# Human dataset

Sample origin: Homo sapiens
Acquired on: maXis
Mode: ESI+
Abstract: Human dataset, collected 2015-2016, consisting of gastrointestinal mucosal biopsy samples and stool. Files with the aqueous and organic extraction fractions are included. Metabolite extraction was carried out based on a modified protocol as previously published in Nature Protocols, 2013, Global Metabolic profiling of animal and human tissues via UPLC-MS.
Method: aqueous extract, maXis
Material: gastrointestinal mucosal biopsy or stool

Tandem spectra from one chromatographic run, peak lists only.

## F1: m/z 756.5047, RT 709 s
{"ms2": {"146.9714": 10,"184.0625": 100,"363.2662": 5,"551.4707": 4,"573.4504": 7,"697.4429": 9,"756.5008": 12}}

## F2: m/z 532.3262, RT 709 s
{"ms2": {"165.0160": 9,"171.0164": 10,"177.1005": 18,"210.1037": 10,"229.9082": 8,"268.9948": 11,"282.9150": 9,"282.9749": 9,"295.1745": 9,"307.0941": 14,"331.1977": 15,"335.0105": 10,"356.2302": 9,"363.1471": 14,"375.1898": 11,"376.1790": 13,"377.1894": 10,"419.2131": 13,"427.2837": 8,"478.2964": 11,"481.2242": 14,"532.3248": 100}}

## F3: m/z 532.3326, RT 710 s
{"ms2": {"47.9633": 8,"124.1010": 8,"135.0798": 8,"144.0668": 7,"166.0816": 8,"180.9717": 7,"185.9795": 8,"188.0917": 8,"219.9837": 7,"231.8072": 7,"240.0196": 8,"267.9880": 8,"301.1323": 8,"337.1530": 9,"400.2624": 7,"419.2069": 9,"478.3082": 13,"480.6664": 8,"504.3217": 9,"506.3325": 10,"526.2629": 10,"532.3309": 100}}

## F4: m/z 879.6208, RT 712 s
{"ms2": {"111.1171": 7,"129.1053": 7,"184.0686": 12,"215.1349": 8,"233.1626": 7,"241.0993": 8,"305.9722": 7,"306.9673": 7,"324.9820": 7,"328.9789": 7,"395.2590": 7,"414.9493": 9,"442.2624": 8,"459.7293": 8,"478.3211": 10,"504.3329": 11,"518.2740": 7,"597.2653": 7,"620.5778": 8,"697.4806": 7,"875.6697": 7,"879.6191": 100}}

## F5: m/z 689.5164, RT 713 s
{"ms2": {"104.1030": 3,"109.1001": 3,"184.0688": 3,"187.1612": 3,"299.2556": 3,"314.0834": 3,"332.2521": 2,"355.2833": 3,"370.6654": 2,"388.2199": 2,"418.9182": 2,"424.0929": 2,"429.2087": 2,"488.3414": 2,"502.3074": 3,"505.3592": 3,"511.1311": 2,"521.0837": 3,"643.0924": 2,"648.4417": 3,"665.4581": 2,"689.5151": 100}}

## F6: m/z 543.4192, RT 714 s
{"ms2": {"95.0891": 5,"102.1008": 4,"130.1600": 4,"153.0256": 4,"156.0303": 4,"163.0194": 4,"175.9904": 5,"189.0177": 4,"211.0042": 4,"294.2221": 5,"315.1623": 4,"334.1607": 5,"372.0367": 5,"395.7484": 5,"405.9563": 4,"448.7062": 4,"478.3302": 17,"494.2276": 8,"497.2739": 8,"497.4011": 4,"514.2456": 5,"543.4216": 100}}

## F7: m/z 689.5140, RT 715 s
{"ms2": {"159.1444": 2,"177.1235": 2,"184.0724": 3,"210.1561": 2,"283.0982": 2,"290.0433": 2,"306.8544": 2,"338.1880": 2,"340.1245": 2,"364.9852": 2,"367.4120": 2,"371.1018": 2,"380.0465": 2,"410.7685": 2,"418.2675": 2,"419.2600": 2,"499.0872": 2,"518.2245": 2,"519.2359": 2,"542.1052": 2,"686.6687": 2,"689.5155": 100}}

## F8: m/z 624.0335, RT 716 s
{"ms2": {"393.9682": 5,"477.9898": 5,"540.0051": 14,"558.0170": 6,"622.0284": 100}}

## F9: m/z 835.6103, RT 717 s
{"ms2": {"124.9996": 4,"130.0761": 4,"154.1440": 4,"182.9223": 5,"184.0729": 51,"199.1887": 5,"286.0014": 4,"428.8793": 4,"455.2691": 5,"478.3247": 4,"536.6854": 4,"552.2535": 6,"577.5328": 4,"627.5295": 4,"647.5985": 4,"649.5229": 5,"651.5249": 7,"666.4995": 4,"773.5057": 7,"774.5009": 6,"832.5793": 5,"835.6110": 100}}

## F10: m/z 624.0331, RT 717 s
{"ms2": {"393.9700": 4,"477.9872": 6,"540.0054": 12,"622.0294": 100}}

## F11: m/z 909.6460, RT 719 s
{"ms2": {"117.0895": 10,"184.0749": 13,"212.1433": 9,"248.1015": 10,"305.9835": 22,"310.1958": 10,"383.2697": 10,"384.1497": 12,"394.0973": 10,"410.0678": 9,"419.2479": 11,"478.3291": 15,"479.3519": 10,"500.1935": 9,"543.1053": 11,"552.6526": 10,"576.3597": 9,"588.0239": 9,"627.5249": 11,"628.7765": 11,"727.9574": 11,"909.6468": 100}}

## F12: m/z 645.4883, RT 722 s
{"ms2": {"174.0102": 3,"186.0776": 3,"197.9421": 3,"217.0116": 2,"236.9792": 3,"266.1228": 3,"280.1391": 3,"285.7933": 3,"310.1658": 4,"328.1847": 3,"339.2523": 3,"341.8199": 3,"371.2241": 2,"371.8179": 2,"462.1015": 3,"468.6881": 4,"480.2528": 3,"518.3915": 3,"536.1233": 3,"547.4355": 3,"635.5630": 3,"645.4874": 100}}
